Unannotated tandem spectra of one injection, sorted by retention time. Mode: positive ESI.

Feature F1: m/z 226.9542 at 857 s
97.1025:44 126.9649:35 129.1471:42 142.1182:46 143.9533:26 145.9516:41 153.0689:45 158.9668:85 167.1370:38 184.2057:46 210.1169:100 225.1369:46

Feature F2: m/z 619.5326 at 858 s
135.0018:23 150.9856:20 165.1336:15 165.9505:18 168.0026:15 173.0779:19 201.1471:17 204.9813:17 208.9696:18 249.9268:16 269.9349:17 274.9187:15 289.9450:25 292.9300:20 309.9455:15 310.3170:15 311.9458:20 331.9583:33 332.2412:17 334.9382:17 347.1766:15 351.9623:28 353.9470:20 365.9801:17 372.9536:17 455.9955:15 458.0010:16 475.9907:39 477.9926:21 482.9882:15 539.7798:18 540.0052:100 558.0142:20 577.4327:26 617.4142:35 619.5270:60

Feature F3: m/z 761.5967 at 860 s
123.1023:14 135.0051:17 150.1257:15 184.0719:31 200.9561:12 211.2023:16 211.8767:13 218.9215:14 260.9474:11 271.9857:15 284.8963:14 286.9929:13 323.1985:14 332.8800:15 336.9335:11 339.0886:13 341.2101:20 420.8833:12 459.9022:15 474.2587:14 479.3213:12 483.3907:12 488.8976:11 505.3547:20 506.3530:11 554.3866:11 556.8680:11 576.4950:11 622.5447:13 627.8871:13 629.4410:12 689.5382:14 690.4373:11 690.5051:17 759.6124:11 761.5890:100

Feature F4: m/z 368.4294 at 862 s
139.0741:7 150.1260:8 216.9237:5 261.1338:9 301.2097:8 314.2946:9 327.2288:6 328.2160:10 356.2120:10 368.4285:100

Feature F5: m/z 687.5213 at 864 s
150.1332:8 151.0197:8 158.9649:11 200.9550:7 216.9167:8 226.9504:19 270.9757:7 355.0408:8 361.2021:7 369.3493:7 385.3416:9 403.2539:8 405.2386:9 414.8457:8 433.2619:8 445.9717:7 515.1633:7 518.9556:7 548.8192:7 560.5179:7 612.1306:10 617.5040:7 618.5236:9 619.5238:100 620.5251:44 620.6239:7 621.5347:12 622.5342:9 635.9028:11 642.0552:11 684.4255:8 684.5549:7 684.6443:9 685.4461:7 685.5177:7 685.9676:7

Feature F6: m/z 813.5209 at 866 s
135.0025:21 136.0048:18 147.0933:14 150.1253:46 151.1368:17 161.0619:19 184.0735:100 185.0735:16 200.9515:27 208.1043:16 209.0787:15 211.0921:15 211.1266:16 218.9242:21 226.9509:44 254.9922:16 272.9687:17 383.8897:15 430.9077:15 542.9169:17 555.3763:15 559.4111:15 559.8725:17 575.8542:15 580.4310:15 596.3930:14 682.7917:15 745.5792:17 748.5065:19 792.0621:15 802.6552:15 809.5146:15 810.4718:16 810.6059:33 811.5974:30 813.5157:33

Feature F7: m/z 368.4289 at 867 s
70.9875:7 171.9877:10 201.1667:10 226.9558:13 243.9472:13 254.8810:9 268.7882:8 300.9958:7 302.1017:10 309.9907:8 327.2141:10 366.7873:13 368.4270:100

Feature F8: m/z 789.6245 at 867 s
109.1008:13 125.0947:15 136.1116:14 150.1284:15 158.9621:16 184.0739:55 192.1941:13 200.9522:13 208.8917:13 211.0986:12 213.0746:13 216.9269:17 226.9463:35 227.1268:12 270.9872:12 315.0252:13 329.2333:13 362.9290:17 366.8941:15 406.9471:15 418.8806:12 449.2981:14 474.9477:21 485.9138:13 505.3642:30 515.8934:14 579.5312:12 580.5440:14 583.8646:21 583.8997:20 707.8859:14 745.5391:14 785.5863:30 787.5998:45 787.9956:13 789.6173:100

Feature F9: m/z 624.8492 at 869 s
106.9909:6 158.9647:5 161.1302:6 226.9521:13 245.9408:5 247.9360:5 270.0036:5 290.9376:5 292.9266:5 308.9267:5 309.9560:9 311.2923:5 329.9552:6 332.9659:5 340.1948:8 354.9286:8 362.9178:7 393.9757:6 413.9735:5 414.9727:5 415.9613:7 417.9731:5 420.8867:6 422.8807:5 455.9860:8 458.9849:7 475.9942:8 477.0040:5 477.9914:11 478.9770:9 488.8719:6 540.0060:10 541.0125:8 558.0159:9 622.0304:100 623.0260:17

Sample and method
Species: Streptococcus vestibularis
MS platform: maXis
Run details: material: biofilm extract
Title: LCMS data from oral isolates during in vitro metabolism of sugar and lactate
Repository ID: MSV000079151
